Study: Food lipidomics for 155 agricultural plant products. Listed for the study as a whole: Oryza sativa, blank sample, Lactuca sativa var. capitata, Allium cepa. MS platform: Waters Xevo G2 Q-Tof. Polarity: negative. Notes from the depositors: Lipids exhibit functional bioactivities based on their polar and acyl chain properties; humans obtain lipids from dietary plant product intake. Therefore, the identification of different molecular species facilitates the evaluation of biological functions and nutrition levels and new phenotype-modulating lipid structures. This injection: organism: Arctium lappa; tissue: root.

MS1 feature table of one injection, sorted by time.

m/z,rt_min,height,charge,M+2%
187.8596,0.04,4.4e2,-,-
106.0393,0.05,1.5e2,-,-
322.7129,0.05,1.6e2,-,-
148.0531,0.06,1.6e2,-,-
278.7279,0.06,2.8e2,-,-
146.9373,0.08,1.8e2,-,-
295.0482,0.08,1.5e2,-,-
299.0053,0.08,1.5e2,-,-
214.8797,0.09,1.9e2,-,-
182.9228,0.09,4.0e2,-,-
206.9684,0.10,3.0e2,-,-
143.8645,0.10,2.2e2,-,-
695.4757,0.10,1.7e2,-,-
693.4360,0.11,1.6e2,-,-
197.8101,0.11,1.5e2,-,-
203.9364,0.11,1.5e2,-,-
252.9963,0.11,2.3e2,-,-
142.8848,0.11,2.0e2,-,-
168.9035,0.11,1.8e2,-,-
132.8639,0.12,4.8e2,-,-
320.7206,0.12,2.9e2,-,-
168.8883,0.12,2.2e2,-,-
137.0105,0.12,1.7e2,-,-
178.9790,0.13,2.2e2,-,-
122.8960,0.13,1.5e2,-,-
252.9963,0.16,2.9e2,-,-
141.8696,0.16,2.5e2,-,-
212.8917,0.16,1.5e2,-,-
132.8706,0.17,3.5e2,-,-
322.7089,0.17,2.9e2,-,-
341.0468,0.17,2.0e2,-,-
106.0399,0.17,1.7e2,-,-
136.8673,0.17,2.8e2,-,-
132.8678,0.18,3.4e2,-,-
141.8646,0.18,3.0e2,-,-
168.8836,0.18,2.2e2,-,-
184.9491,0.18,1.8e2,-,-
134.8658,0.19,4.9e2,-,-
109.0403,0.19,4.6e2,-,-
206.9741,0.19,4.0e2,-,-
322.7198,0.19,2.0e2,-,-
320.7171,0.19,2.0e2,-,-
221.8425,0.20,2.4e2,-,-
210.9523,0.20,4.7e2,-,-
143.8620,0.20,2.0e2,-,-
144.8804,0.21,2.6e2,-,-
134.9869,0.21,1.4e2,-,-
162.8409,0.21,4.0e2,-,-
166.9044,0.21,2.1e2,-,-
127.8723,0.21,1.4e2,-,-
206.9767,0.22,4.1e2,-,-
299.0040,0.22,2.4e2,-,-
142.8843,0.22,1.6e2,-,-
182.9189,0.22,4.2e2,-,-
455.1032,0.24,1.9e2,-,-
671.4753,0.24,1.6e2,-,-
129.9756,0.25,4.0e2,-,-
693.4616,0.26,2.4e2,-,-
216.0251,0.26,2.3e2,-,-
409.1021,0.27,2.8e2,-,-
523.2198,0.27,2.5e2,-,-
114.9893,0.27,1.4e2,-,-
113.0374,0.27,1.4e2,-,-
269.0815,0.28,4.0e2,-,-
683.2263,0.28,2.4e2,-,-
147.0463,0.28,1.5e2,-,-
114.0182,0.28,1.5e2,-,-
101.0255,0.29,5.4e2,-,-
154.0616,0.29,4.2e2,-,-
119.0341,0.29,3.5e2,-,-
130.0883,0.29,2.9e2,-,-
131.0843,0.29,2.4e2,-,-
431.1364,0.30,4.8e2,-,-
366.1125,0.30,3.7e2,-,-
193.0466,0.30,2.4e2,-,-
129.0211,0.30,1.9e2,-,-
545.2007,0.30,1.9e2,-,-
277.0758,0.31,1.9e2,-,-
117.0191,0.31,1.5e2,-,-
101.0221,0.31,1.5e2,-,-
133.0638,0.32,4.2e2,-,-
173.1007,0.32,2.4e2,-,-
182.9176,0.32,2.1e2,-,-
353.0885,0.32,4.2e2,-,-
563.1613,0.33,4.9e2,-,-
205.0512,0.33,3.7e2,-,-
138.0308,0.33,2.4e2,-,-
191.0555,0.33,2.1e2,-,-
121.0401,0.33,1.6e2,-,-
513.1018,0.33,1.4e2,-,-
144.8807,0.33,1.7e2,-,-
322.7189,0.33,1.7e2,-,-
173.1049,0.33,1.7e2,-,-
178.0569,0.34,4.9e2,-,-
172.0399,0.34,4.5e2,-,-
133.0682,0.34,3.4e2,-,-
187.8629,0.34,3.1e2,-,-
109.0382,0.35,5.5e2,-,-
178.9765,0.35,2.3e2,-,-
160.8420,0.37,4.4e2,-,-
187.8552,0.37,3.3e2,-,-
320.7184,0.37,2.7e2,-,-
137.0072,0.37,1.9e2,-,-
212.9466,0.37,1.4e2,-,-
210.9516,0.38,5.0e2,-,-
109.0427,0.38,3.9e2,-,-
221.8421,0.38,2.0e2,-,-
219.8486,0.39,1.7e2,-,-
142.8834,0.40,2.0e2,-,-
162.9798,0.40,3.6e2,-,-
234.7617,0.40,2.4e2,-,-
133.0678,0.40,2.3e2,-,-
102.9486,0.40,5.5e2,-,-
232.7627,0.40,3.0e2,-,-
341.0513,0.41,2.6e2,-,-
207.9178,0.41,2.2e2,-,-
256.9540,0.41,1.8e2,-,-
136.9076,0.41,1.6e2,-,-
203.9398,0.41,1.6e2,-,-
178.9760,0.41,4.4e2,-,-
210.8971,0.41,2.9e2,-,-
184.9227,0.41,2.4e2,-,-
134.9845,0.42,2.2e2,-,-
182.9545,0.42,1.9e2,-,-
278.8214,0.42,1.7e2,-,-
221.0485,0.42,3.6e2,-,-
276.7381,0.42,3.1e2,-,-
166.9090,0.42,3.0e2,-,-
136.8623,0.43,2.3e2,-,-
671.4538,0.43,3.5e2,-,-
353.0892,0.43,2.3e2,-,-
228.9796,0.43,2.3e2,-,-
184.9492,0.44,2.7e2,-,-
295.0476,0.44,1.9e2,-,-
177.0586,0.44,3.5e2,-,-
320.7086,0.44,2.2e2,-,-
134.9900,0.45,2.2e2,-,-
143.8674,0.45,2.2e2,-,-
242.1727,0.45,1.4e2,-,-
276.7409,0.46,2.5e2,-,-
278.7402,0.46,2.2e2,-,-
142.8840,0.47,2.1e2,-,-
221.8443,0.47,1.8e2,-,-
187.8589,0.47,3.6e2,-,-
322.7162,0.47,1.8e2,-,-
136.8632,0.47,1.5e2,-,-
132.8714,0.48,2.6e2,-,-
144.8833,0.48,1.7e2,-,-
160.8443,0.48,4.8e2,-,-
219.8446,0.49,3.2e2,-,-
174.9589,0.50,3.2e2,-,-
195.8088,0.50,1.8e2,-,-
168.8865,0.50,1.6e2,-,-
187.8641,0.50,4.3e2,-,-
162.8396,0.50,3.7e2,-,-
142.8848,0.50,2.5e2,-,-
178.9789,0.50,2.4e2,-,-
177.0526,0.51,3.7e2,-,-
320.7185,0.51,2.6e2,-,-
184.9497,0.51,2.5e2,-,-
206.9736,0.52,2.3e2,-,-
219.8489,0.53,5.6e2,-,-
182.9196,0.53,2.4e2,-,-
516.1176,0.53,1.9e2,-,-
221.0450,0.53,4.9e2,-,-
160.8373,0.53,4.5e2,-,-
320.7143,0.54,2.1e2,-,-
132.8671,0.55,3.9e2,-,-
322.7107,0.55,2.3e2,-,-
137.0111,0.55,2.3e2,-,-
256.9567,0.55,2.1e2,-,-
134.0375,0.55,1.4e2,-,-
162.8402,0.55,4.2e2,-,-
195.8121,0.55,3.3e2,-,-
168.8917,0.55,2.5e2,-,-
178.9790,0.56,1.9e2,-,-
187.8613,0.56,3.1e2,-,-
182.9235,0.57,2.6e2,-,-
106.0385,0.57,1.9e2,-,-
160.8418,0.57,4.9e2,-,-
206.9690,0.58,3.4e2,-,-
123.0566,0.58,2.5e2,-,-
174.9538,0.58,1.6e2,-,-
143.8641,0.58,1.9e2,-,-
199.8046,0.58,1.7e2,-,-
141.8689,0.59,2.4e2,-,-
146.9694,0.59,2.0e2,-,-
252.9937,0.59,1.7e2,-,-
276.7385,0.59,1.7e2,-,-
137.0041,0.59,1.4e2,-,-
106.0412,0.59,2.3e2,-,-
206.9732,0.60,3.4e2,-,-
189.8579,0.61,2.6e2,-,-
184.9499,0.61,2.5e2,-,-
132.8707,0.62,3.1e2,-,-
221.8391,0.62,2.7e2,-,-
515.1256,0.62,2.4e2,-,-
168.8875,0.64,1.5e2,-,-
189.8611,0.64,2.4e2,-,-
219.8501,0.66,3.8e2,-,-
